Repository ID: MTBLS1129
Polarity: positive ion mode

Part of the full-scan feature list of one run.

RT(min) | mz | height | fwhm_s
3.61 | 607.554 | 5.5e3 | 2
3.62 | 295.048 | 5.6e3 | 2
3.62 | 607.300 | 4.3e3 | 3
3.62 | 149.060 | 1.7e4 | 2
3.62 | 430.329 | 1.2e4 | 2
3.62 | 272.933 | 8.2e3 | 4
3.62 | 199.131 | 7.2e3 | 1
3.62 | 217.104 | 6.2e3 | 3
3.63 | 646.326 | 2.9e4 | 2
3.63 | 656.312 | 6.0e3 | 2
3.63 | 524.853 | 4.3e3 | 2
3.63 | 861.430 | 1.1e4 | 2
3.63 | 656.060 | 7.3e3 | 2
3.63 | 525.052 | 6.3e3 | 2
3.63 | 312.151 | 5.1e3 | 2
3.63 | 525.249 | 5.0e3 | 2
3.64 | 456.185 | 5.2e3 | 2
3.65 | 234.206 | 5.0e3 | 2
3.65 | 331.203 | 3.9e3 | 2
3.66 | 282.907 | 3.6e3 | 10
3.66 | 123.040 | 1.4e4 | 262
3.67 | 231.907 | 7.1e3 | 10
3.68 | 737.236 | 1.4e4 | 2
3.68 | 737.404 | 1.7e4 | 2
3.68 | 884.682 | 1.6e4 | 2
3.68 | 884.881 | 1.4e4 | 2
3.68 | 884.479 | 1.3e4 | 2
3.68 | 737.737 | 1.0e4 | 2
3.68 | 885.083 | 9.5e3 | 2
3.68 | 737.063 | 5.5e3 | 2
3.68 | 885.283 | 5.4e3 | 2
3.68 | 743.731 | 5.1e3 | 2
3.68 | 884.281 | 4.7e3 | 2
3.69 | 218.974 | 3.8e3 | 2
3.69 | 272.936 | 8.7e3 | 9
3.70 | 726.896 | 6.3e3 | 2
3.70 | 849.417 | 4.4e3 | 3
3.70 | 726.395 | 4.1e3 | 3
3.70 | 849.563 | 3.6e3 | 3
3.71 | 726.647 | 7.7e3 | 2
3.71 | 593.333 | 2.2e4 | 2
3.71 | 218.151 | 6.2e3 | 31
3.71 | 167.551 | 4.4e3 | 3
3.72 | 904.166 | 5.0e3 | 2
3.72 | 913.405 | 3.9e3 | 2
3.72 | 903.918 | 3.7e3 | 2
3.73 | 317.151 | 1.2e4 | 2
3.73 | 326.157 | 5.3e3 | 1
3.73 | 298.178 | 4.7e3 | 2
3.73 | 591.314 | 3.9e3 | 2
3.74 | 337.227 | 4.1e3 | 2
3.75 | 257.979 | 4.3e3 | 14
3.76 | 326.085 | 1.4e4 | 2
3.76 | 764.082 | 4.0e3 | 2
3.76 | 678.033 | 5.0e3 | 2
3.76 | 756.580 | 4.4e3 | 3
3.77 | 908.095 | 5.4e3 | 2
3.77 | 907.700 | 3.8e3 | 2
3.77 | 768.240 | 2.6e4 | 2
3.77 | 768.070 | 2.0e4 | 2
3.77 | 773.165 | 1.6e4 | 2
3.77 | 768.569 | 1.3e4 | 2
3.77 | 773.415 | 1.3e4 | 2
3.77 | 765.578 | 9.1e3 | 2
3.77 | 788.923 | 8.2e3 | 2
3.77 | 772.911 | 8.0e3 | 3
3.77 | 658.923 | 7.2e3 | 2
3.77 | 922.284 | 7.0e3 | 2
3.77 | 918.687 | 6.9e3 | 2
3.77 | 946.495 | 6.7e3 | 2
3.77 | 765.907 | 6.2e3 | 3
3.77 | 946.711 | 6.2e3 | 1
3.77 | 653.358 | 5.7e3 | 2
3.77 | 756.748 | 5.7e3 | 2
3.77 | 946.306 | 5.5e3 | 3
3.77 | 907.890 | 5.3e3 | 2
3.77 | 789.256 | 5.0e3 | 3
3.77 | 946.906 | 5.0e3 | 2
3.77 | 788.759 | 4.9e3 | 2
3.77 | 893.245 | 4.7e3 | 3
3.77 | 653.505 | 4.5e3 | 2
3.77 | 929.474 | 4.4e3 | 2
3.77 | 892.992 | 4.1e3 | 3
3.77 | 926.280 | 4.1e3 | 2
3.77 | 853.459 | 3.8e3 | 2
3.78 | 913.691 | 3.1e4 | 2
3.78 | 921.687 | 1.8e4 | 2
3.78 | 921.885 | 1.7e4 | 2
3.78 | 921.481 | 1.5e4 | 3
3.78 | 922.084 | 1.1e4 | 2
3.78 | 658.778 | 9.7e3 | 2
3.78 | 918.484 | 9.1e3 | 2
3.78 | 767.900 | 7.6e3 | 2
3.78 | 658.494 | 7.3e3 | 2
3.78 | 918.286 | 5.8e3 | 2
3.78 | 918.888 | 5.6e3 | 2
3.78 | 653.075 | 5.3e3 | 2
3.78 | 747.211 | 5.2e3 | 2
3.78 | 921.287 | 5.0e3 | 2
3.78 | 774.402 | 4.9e3 | 2
3.78 | 929.276 | 4.8e3 | 3
3.78 | 774.561 | 4.7e3 | 3
3.78 | 780.548 | 4.5e3 | 17
3.78 | 926.079 | 4.3e3 | 2
3.78 | 659.060 | 4.2e3 | 2
3.78 | 747.611 | 4.1e3 | 3
3.78 | 933.760 | 4.1e3 | 2
3.78 | 834.426 | 3.9e3 | 3
3.78 | 919.093 | 3.6e3 | 2
3.78 | 765.406 | 7.1e3 | 3
3.78 | 653.211 | 6.3e3 | 3
3.78 | 747.410 | 5.6e3 | 3
3.79 | 918.495 | 8.0e3 | 3
3.79 | 658.358 | 5.5e3 | 2
3.79 | 385.146 | 1.7e4 | 2
3.80 | 686.777 | 6.7e3 | 2
3.80 | 572.314 | 6.5e3 | 2
3.80 | 686.978 | 5.1e3 | 2
3.80 | 572.481 | 4.6e3 | 2
3.80 | 686.573 | 6.3e3 | 2
3.80 | 505.721 | 4.3e3 | 2
3.80 | 760.580 | 4.2e3 | 1
3.81 | 440.262 | 3.9e3 | 5
3.82 | 204.174 | 5.8e3 | 2
3.82 | 803.099 | 4.2e3 | 2
3.83 | 844.252 | 1.2e4 | 2
3.83 | 844.452 | 9.6e3 | 2
3.83 | 844.048 | 9.3e3 | 2
3.83 | 844.649 | 5.6e3 | 2
3.83 | 802.424 | 4.2e3 | 2
3.83 | 758.569 | 1.6e4 | 22
3.83 | 272.933 | 8.6e3 | 8
3.83 | 676.796 | 7.9e3 | 2
3.83 | 409.117 | 7.8e3 | 2
3.83 | 387.136 | 7.7e3 | 2
3.83 | 657.824 | 5.5e3 | 2
3.83 | 273.955 | 4.3e3 | 5
3.83 | 844.855 | 4.0e3 | 2
3.84 | 255.945 | 1.4e4 | 28
3.84 | 761.586 | 3.7e3 | 3
3.85 | 759.571 | 6.3e3 | 24
3.86 | 866.865 | 9.8e3 | 3
3.86 | 867.072 | 7.5e3 | 2
3.86 | 866.668 | 7.0e3 | 2
3.86 | 867.269 | 5.5e3 | 2
3.86 | 866.462 | 3.8e3 | 2
3.88 | 784.589 | 6.0e3 | 3
3.88 | 398.761 | 5.7e3 | 25
3.89 | 360.252 | 8.1e3 | 2
3.89 | 168.024 | 4.1e3 | 153
3.90 | 279.092 | 8.4e3 | 37
3.91 | 760.579 | 5.4e3 | 7
3.91 | 782.564 | 4.2e3 | 15
3.91 | 401.357 | 2.8e4 | 1
3.91 | 423.134 | 8.3e3 | 2
3.91 | 370.110 | 4.0e3 | 2
3.92 | 272.936 | 8.4e3 | 3
3.93 | 784.581 | 7.4e3 | 19
3.93 | 655.554 | 4.6e3 | 2
3.93 | 818.939 | 4.5e3 | 3
3.93 | 126.993 | 4.3e3 | 3
3.94 | 231.907 | 6.8e3 | 17
3.94 | 115.961 | 3.6e3 | 17
3.95 | 150.037 | 7.9e3 | 2
3.95 | 785.585 | 4.0e3 | 11
3.97 | 273.955 | 4.0e3 | 14
3.97 | 218.977 | 3.7e3 | 2
3.98 | 236.999 | 4.9e3 | 2
3.98 | 257.979 | 4.5e3 | 8
4.00 | 760.587 | 5.5e3 | 2
4.01 | 316.054 | 1.5e4 | 1
4.01 | 229.143 | 3.7e3 | 3
4.02 | 272.933 | 8.4e3 | 10
4.02 | 218.974 | 3.7e3 | 2
4.05 | 257.975 | 4.0e3 | 14
4.06 | 603.976 | 3.9e3 | 1
4.07 | 612.980 | 3.7e3 | 1
4.07 | 621.583 | 4.2e3 | 2
4.07 | 612.778 | 3.9e3 | 2
4.07 | 620.592 | 3.7e3 | 2
4.07 | 611.992 | 3.7e3 | 2
4.08 | 846.949 | 1.4e4 | 3
4.08 | 846.785 | 1.0e4 | 3
4.08 | 620.797 | 4.2e3 | 1
4.08 | 846.776 | 8.3e3 | 3
4.08 | 630.387 | 4.8e3 | 2
4.08 | 629.599 | 4.3e3 | 1
4.08 | 853.441 | 3.9e3 | 2
4.08 | 629.393 | 3.7e3 | 2
4.09 | 362.268 | 7.5e3 | 2
4.09 | 639.399 | 3.9e3 | 2
4.09 | 760.585 | 3.8e3 | 5
4.09 | 853.275 | 3.7e3 | 1
4.09 | 639.193 | 5.3e3 | 2
4.09 | 648.001 | 4.2e3 | 2
4.09 | 647.010 | 3.9e3 | 2
4.09 | 638.204 | 3.7e3 | 2
4.10 | 647.210 | 4.0e3 | 2
4.10 | 648.201 | 3.8e3 | 2
4.10 | 656.806 | 4.6e3 | 2
